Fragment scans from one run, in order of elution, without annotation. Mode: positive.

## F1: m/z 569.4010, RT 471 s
strong (>30%): 569.406
medium (5-30%): 191.130 253.019 261.184 282.278 313.154 313.279 331.224 353.202 368.355 531.251 567.226
weak (<5%): 213.087 251.202 265.257 353.044 391.317 434.737 439.361 477.313 493.274 567.312

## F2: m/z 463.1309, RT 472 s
strong (>30%): 225.043 281.052 299.062 300.061 461.320
medium (5-30%): 187.071 203.071 209.015 224.068 246.061 251.981 256.084 265.032 282.045 285.003 285.028 294.175 303.025 335.192 382.180 428.301 460.485

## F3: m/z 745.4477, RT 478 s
strong (>30%): 211.137 229.142 457.278
medium (5-30%): 184.072 199.115 212.134 241.120 257.120 291.233 308.320 329.229 339.181 339.288 357.185 399.177 421.260 439.261 574.339 575.511 603.547 604.541 743.373

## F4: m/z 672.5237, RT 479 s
strong (>30%): 609.180 610.192 611.187 612.189 613.181
medium (5-30%): 351.219 495.153 496.100 509.133 523.133 569.186 575.507 582.183 614.185 639.305 640.173 641.173 643.194 644.180 656.185 658.166 669.201

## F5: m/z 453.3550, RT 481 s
strong (>30%): 207.004 255.094 272.055 289.083
medium (5-30%): 174.020 179.993 182.012 191.991 208.010 256.103 257.114 290.092 312.996
weak (<5%): 175.035 177.978 181.000 213.066 213.168 253.084 255.130 313.989 397.219

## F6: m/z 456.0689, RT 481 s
strong (>30%): 207.005 272.057 289.083
medium (5-30%): 179.996 181.001 182.010 191.995 208.007 255.096 256.102 257.110 273.062 274.055 290.087 291.079 312.991
weak (<5%): 176.039 177.978 209.004 227.066 228.089 314.991

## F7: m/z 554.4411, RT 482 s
strong (>30%): 340.321
medium (5-30%): 283.261 284.260 340.372 341.325 366.349 554.448
weak (<5%): 231.215 242.094 262.143 267.155 282.277 287.230 367.335 374.243 383.199 446.239 463.346 471.371 490.161 538.275 552.449

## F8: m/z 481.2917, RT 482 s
strong (>30%): 237.129 355.223 478.247 481.287
medium (5-30%): 209.133 225.034 233.151 239.127 241.032 258.196 281.131 283.205 292.038 356.117 356.224 380.248 397.259 399.278 401.101 402.158 422.425 479.272

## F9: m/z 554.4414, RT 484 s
strong (>30%): 283.263 340.320
medium (5-30%): 284.267 341.324
weak (<5%): 219.174 248.164 255.168 285.290 300.292 335.301 341.406 342.290 342.325 343.320 344.721 366.339 367.339 395.421 417.065 422.415 538.486 554.444

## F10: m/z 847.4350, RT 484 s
strong (>30%): 847.435
medium (5-30%): 808.000
weak (<5%): 184.072 216.189 226.105 295.222 337.921 454.290 469.251 478.234 480.217 481.199 497.345 529.338 573.493 640.444 647.178 716.463 751.371 801.065 826.554 845.426

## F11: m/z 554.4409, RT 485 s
strong (>30%): 283.263 340.320
medium (5-30%): 284.266 341.323 554.443
weak (<5%): 201.211 208.095 218.063 250.150 272.165 279.245 280.265 287.027 301.323 305.194 342.322 366.337 367.342 368.354 370.196 422.407 470.167

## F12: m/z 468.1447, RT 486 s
strong (>30%): 364.083 368.353 468.144
medium (5-30%): 209.098 223.114 260.019 286.036 287.144 288.146 311.293 312.055 328.321 365.088 366.081 369.357
weak (<5%): 253.194 261.022 312.295 390.096 393.096 450.292 466.255

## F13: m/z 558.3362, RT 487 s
strong (>30%): 239.142 343.206 344.211
medium (5-30%): 201.167 204.117 216.025 218.153 221.147 245.074 261.142 263.043 264.237 265.155 282.274 283.285 340.322 341.324 345.211 356.213 365.014 381.299 523.278

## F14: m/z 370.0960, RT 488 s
strong (>30%): 199.968
medium (5-30%): 179.176 199.999 200.955 200.984 217.054 225.077 253.188 255.064 256.299 257.142 279.097 301.232 315.131 335.211 337.204 342.061 348.261 368.343 368.424

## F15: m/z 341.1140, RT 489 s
strong (>30%): 259.037
medium (5-30%): 175.138 226.057 260.039 261.027
weak (<5%): 206.098 207.103 208.123 227.060 260.079 262.035 296.324 321.217 338.208

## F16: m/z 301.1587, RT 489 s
strong (>30%): 223.111
medium (5-30%): 178.076 181.066 194.075 195.080 195.121 205.097 208.087 224.114 301.162
weak (<5%): 177.077 179.087 180.098 181.095 182.073 189.074 190.080 191.083 203.087 207.081 209.092 225.121

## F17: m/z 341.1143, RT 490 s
strong (>30%): 259.036
medium (5-30%): 175.136 206.104 226.056 260.039 261.038
weak (<5%): 196.139 207.101 225.046 227.061 228.050 238.051 241.193 258.179 259.147 262.036 266.092 267.089 308.137 338.374 339.146 341.116

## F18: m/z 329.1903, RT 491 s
strong (>30%): 251.144 252.143
medium (5-30%): 200.858 203.089 219.104 240.285 268.097 269.245 327.217 329.195

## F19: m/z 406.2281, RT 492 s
strong (>30%): 249.128 313.157 327.174 391.205
medium (5-30%): 179.087 188.041 191.028 207.078 225.127 226.136 235.121 236.113 263.059 285.135 291.058 301.158 302.162 314.163 328.177 392.205 393.219 406.223

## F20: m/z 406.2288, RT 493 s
strong (>30%): 313.160 391.205
medium (5-30%): 192.023 192.089 193.985 195.115 223.109 235.114 249.129 250.132 251.039 258.077 263.072 265.059 268.196 277.215 285.124 314.156 315.163 327.170 349.303 392.217

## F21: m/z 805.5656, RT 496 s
strong (>30%): 382.309
medium (5-30%): 383.314 425.287
weak (<5%): 184.074 225.127 384.318 424.257 426.292 747.491

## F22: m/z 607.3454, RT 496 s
strong (>30%): 607.345
medium (5-30%): 379.172 411.361
weak (<5%): 229.154 229.199 235.207 237.088 253.191 279.176 282.277 307.256 317.292 376.165 393.353 394.349 397.177 413.228 435.201 549.358 551.310 605.384 605.466

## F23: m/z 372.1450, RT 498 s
strong (>30%): 260.020 316.083 317.086 372.142
medium (5-30%): 191.146 261.021 318.081
weak (<5%): 191.167 191.237 192.092 201.121 223.106 237.132 238.138 249.165 250.170 262.039 291.169 303.223 352.329 354.376 359.270

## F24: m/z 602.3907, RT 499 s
strong (>30%): 239.141 413.214 585.366 586.367
medium (5-30%): 191.208 235.077 240.086 252.176 253.197 278.137 328.250 331.148 401.310 404.122 406.194 414.215 415.216 431.219 499.363 577.325 582.497 587.378

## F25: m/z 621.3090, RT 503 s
strong (>30%): 621.311
medium (5-30%): 433.153 561.245 565.249
weak (<5%): 185.096 217.158 227.045 253.140 309.220 334.242 348.293 353.191 369.182 434.153 463.315 474.415 475.201 540.003 562.240 566.255 604.352 619.395

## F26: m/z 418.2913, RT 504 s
strong (>30%): 306.168 364.085 418.289
medium (5-30%): 184.148 189.168 197.096 199.969 236.162 250.029 253.152 253.189 260.017 305.167 307.171 308.146 316.085 317.094 337.215 340.321 344.300 406.235 416.279

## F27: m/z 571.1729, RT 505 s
strong (>30%): 404.183 571.172
medium (5-30%): 189.139 244.129 274.267 311.292 313.270 366.350 368.354 369.354 377.037 399.025 399.049 399.356 405.180 405.211 415.974 442.231 551.556 568.416 569.462 569.537

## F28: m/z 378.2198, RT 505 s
strong (>30%): 180.081 284.142 285.148 300.176 378.221
medium (5-30%): 172.118 178.064 179.070 183.144 196.110 210.182 247.135 260.108 273.153 273.201 275.197 301.179 363.202 365.213 368.361 376.312 376.397

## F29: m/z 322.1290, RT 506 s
strong (>30%): 167.993 322.131
medium (5-30%): 167.961 168.066 168.994 169.994 198.951 200.952 236.091 260.154
weak (<5%): 205.154 220.019 240.228 283.116 285.053 292.115

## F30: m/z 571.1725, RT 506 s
strong (>30%): 399.027 404.185 571.173
medium (5-30%): 179.015 189.127 206.011 219.063 221.171 244.101 266.132 269.143 277.098 304.274 311.294 339.170 368.355 375.327 377.064 400.034 401.020 441.292 499.399

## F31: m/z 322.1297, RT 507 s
strong (>30%): 167.994 322.131
medium (5-30%): 168.031 168.997 169.994 201.100 213.154 247.202 263.243 282.329 293.119 304.121 305.115

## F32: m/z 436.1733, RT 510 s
strong (>30%): 332.110 358.125 436.172
medium (5-30%): 185.135 197.093 207.117 211.110 229.055 235.081 252.180 254.061 255.076 283.265 301.156 302.166 333.115 333.154 354.367 357.991 359.130 418.169 433.283

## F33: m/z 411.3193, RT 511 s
strong (>30%): 173.098 191.105 393.315
medium (5-30%): 175.111 183.140 187.111 188.148 192.112 193.107 196.094 199.111 203.085 211.145 213.123 220.150 221.133 227.141 274.075 298.189 300.038 304.197 353.277

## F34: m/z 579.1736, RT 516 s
strong (>30%): 245.200 246.208 412.187
medium (5-30%): 190.041 191.995 205.171 218.154 233.202 247.212 250.129 267.096 272.134 284.292 299.064 301.086 303.098 380.219 386.685 413.189 414.188 429.276 533.398

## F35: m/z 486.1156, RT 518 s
strong (>30%): 257.112 287.161 319.128
medium (5-30%): 172.121 200.040 201.043 202.072 207.043 208.010 219.011 229.078 237.113 240.089 243.098 246.040 250.062 258.118 263.066 288.155 320.134 378.228 483.346

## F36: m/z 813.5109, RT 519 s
strong (>30%): 813.513
medium (5-30%): 184.077 313.272 519.290 535.305
weak (<5%): 176.158 239.233 245.224 314.278 317.253 333.240 481.380 520.289 536.288 557.305 591.490 592.490 652.448 665.532 795.583 809.481 810.529

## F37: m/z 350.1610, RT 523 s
strong (>30%): 167.994 169.992
medium (5-30%): 168.995 175.151 207.174 231.108 277.218 277.259 292.259 294.042
weak (<5%): 167.113 332.149

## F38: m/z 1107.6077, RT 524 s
strong (>30%): 682.629 683.633 1107.605
medium (5-30%): 441.286 683.699 766.553
weak (<5%): 230.112 385.220 589.399 617.423 659.328 684.633 705.320 761.539 798.574 805.537 829.276 991.584 1054.521 1086.641 1086.684 1087.608

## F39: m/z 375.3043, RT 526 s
strong (>30%): 209.134 223.148 235.150 249.165 250.169 251.178 375.302
medium (5-30%): 195.118 196.121 197.132 200.147 207.117 208.120 211.156 212.154 220.122 221.134 222.144 234.134 277.199 289.194 296.200

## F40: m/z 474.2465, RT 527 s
strong (>30%): 191.147 281.188 418.180 419.185 474.251
medium (5-30%): 173.133 175.151 192.141 214.033 225.126 226.133 239.115 279.180 301.948 303.190 313.195 315.234 360.185 416.967 436.120 459.473 471.389

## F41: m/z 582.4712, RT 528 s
strong (>30%): 368.351 369.355
medium (5-30%): 311.292 370.354 394.368 582.475
weak (<5%): 183.112 190.070 231.132 240.053 243.254 289.074 293.174 303.083 312.298 312.325 313.305 349.158 374.140 412.156 437.174 525.274

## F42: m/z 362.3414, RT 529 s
strong (>30%): 263.232 280.260 362.344
medium (5-30%): 182.155 184.176 189.165 203.179 208.171 210.191 211.186 219.211 221.198 238.218 238.254 245.225 252.233 253.253 262.256 264.235 281.271 294.286 360.369

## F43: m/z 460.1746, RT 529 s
strong (>30%): 209.132 237.128 356.114
medium (5-30%): 222.098 238.132 293.189 294.192 357.114 404.125 460.173
weak (<5%): 175.110 181.102 191.140 209.096 215.149 248.158 269.087 279.189 352.153 354.244 433.281 442.404

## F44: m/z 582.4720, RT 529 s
strong (>30%): 368.350
medium (5-30%): 311.293 369.355 370.362 582.476
weak (<5%): 194.095 198.140 212.148 219.114 256.083 256.196 312.299 313.189 328.323 368.439 389.117 394.376 395.369 450.444 493.255 580.419 580.486

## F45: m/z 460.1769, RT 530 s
strong (>30%): 237.128 356.115
medium (5-30%): 209.130 210.133 222.106 238.134 279.174 293.191 357.116 404.108
weak (<5%): 179.090 181.113 195.091 211.143 223.107 232.119 236.801 294.194 300.056 301.057 358.122 419.714

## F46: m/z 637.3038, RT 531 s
strong (>30%): 393.086 637.303
medium (5-30%): 259.205 273.216 280.153 337.021 355.035 363.170 364.173 394.087 449.148 469.121 525.184 635.374 635.456
weak (<5%): 262.262 269.050 297.184 338.023 395.087 472.393 634.502

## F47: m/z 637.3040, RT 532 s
strong (>30%): 637.307
medium (5-30%): 307.112 337.021 393.086 449.147 581.250
weak (<5%): 179.184 191.142 215.145 239.061 260.984 275.214 301.299 307.193 324.336 369.183 394.090 576.388 577.397 607.245 635.269 635.343

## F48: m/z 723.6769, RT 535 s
strong (>30%): 362.344
medium (5-30%): 184.071 203.183 237.111 251.163 275.235 280.269 297.132 363.342 368.138 394.421 519.388 553.362 578.527 609.506
weak (<5%): 275.155 309.266 357.157 371.254 379.148 492.340 542.482

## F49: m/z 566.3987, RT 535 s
strong (>30%): 191.144 192.148 239.141
medium (5-30%): 187.131 191.174 233.084 233.122 240.147 254.134 268.262 288.152 322.236 331.091 346.979 351.298 366.092 399.260 400.269 403.195 447.142 549.424 563.389

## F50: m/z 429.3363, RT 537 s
strong (>30%): 171.118 173.098 175.109 187.112 191.105 193.130 205.160 213.162 215.143 241.195 267.167 269.195 279.904 287.202 393.313 395.335 411.327 412.332
medium (5-30%): 176.114 257.229 324.145 327.270

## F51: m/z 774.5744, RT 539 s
strong (>30%): 184.072 286.270
medium (5-30%): 185.077 243.289 244.141 257.231 274.248 278.253 287.283 290.248 291.261 292.275 308.258 337.269 364.344 512.358 542.483 559.478 560.511 576.491 736.603 772.590

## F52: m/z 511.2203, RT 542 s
strong (>30%): 511.219
medium (5-30%): 310.145 407.155
weak (<5%): 185.141 202.085 233.043 252.050 270.024 291.057 325.230 341.125 345.052 356.333 364.365 376.195 379.305 391.122 392.311 406.134 407.272 479.367 508.495

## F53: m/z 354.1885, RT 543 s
strong (>30%): 228.048 354.189
medium (5-30%): 268.076
weak (<5%): 165.975 199.045 200.054 229.053 230.045 254.060 257.097 269.085 270.073 282.101 283.101 285.083 286.191 298.103 299.002 311.139 315.082 329.103 352.197

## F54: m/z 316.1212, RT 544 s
strong (>30%): 260.057 262.055 316.123
medium (5-30%): 177.110 197.087 208.124 217.027 229.029 230.070 233.056 259.082 261.066 300.093 302.086 314.251
weak (<5%): 208.008 218.028 231.036 232.032 238.121 288.127 314.331

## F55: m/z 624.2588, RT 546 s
strong (>30%): 223.066 266.140 285.008 299.066 355.068 359.027 463.295 504.203 622.025
medium (5-30%): 175.149 191.146 225.046 244.058 266.998 303.021 356.113 373.074 506.217 538.201 564.273 621.466 621.516

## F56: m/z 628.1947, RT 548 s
strong (>30%): 223.065 225.044 285.009 290.195 299.062 355.070 356.069 359.031
medium (5-30%): 224.063 226.043 266.996 268.982 281.054 291.191 300.065 303.017 338.340 341.015 357.083 360.028 373.079 463.297

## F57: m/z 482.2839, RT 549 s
strong (>30%): 284.143 300.174 362.193 363.188 377.212 378.218
medium (5-30%): 191.092 208.071 298.160 299.172 312.298 318.187 338.346 361.217 364.192 377.466 380.226 439.773 479.277 479.355 480.279 480.459

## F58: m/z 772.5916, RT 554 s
strong (>30%): 184.074 275.237 292.262 300.290 574.516
medium (5-30%): 245.227 247.240 257.229 263.236 274.251 276.242 280.263 282.283 293.262 301.290 310.277 364.315 376.323 410.367 556.513 575.520 592.527

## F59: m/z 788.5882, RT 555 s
strong (>30%): 184.074
medium (5-30%): 178.125 185.079 245.223 257.225 265.253 273.224 274.229 274.260 275.233 276.245 278.246 290.244 292.262 300.289 301.298 308.258 309.263 556.504 574.513 590.517 608.539

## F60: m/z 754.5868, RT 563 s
strong (>30%): 184.075 736.610 737.611
medium (5-30%): 184.174 219.165 245.232 257.229 274.254 276.245 321.324 364.361 365.131 365.360 474.377 498.383 738.608 739.610 751.460 752.466 752.606
weak (<5%): 736.509 739.482

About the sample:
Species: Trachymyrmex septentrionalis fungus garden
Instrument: maXis
Material: fungus garden
Extract: dichloromethane/methanol
Method: C18 reversed phase, ESI, maXis Q-TOF
Title: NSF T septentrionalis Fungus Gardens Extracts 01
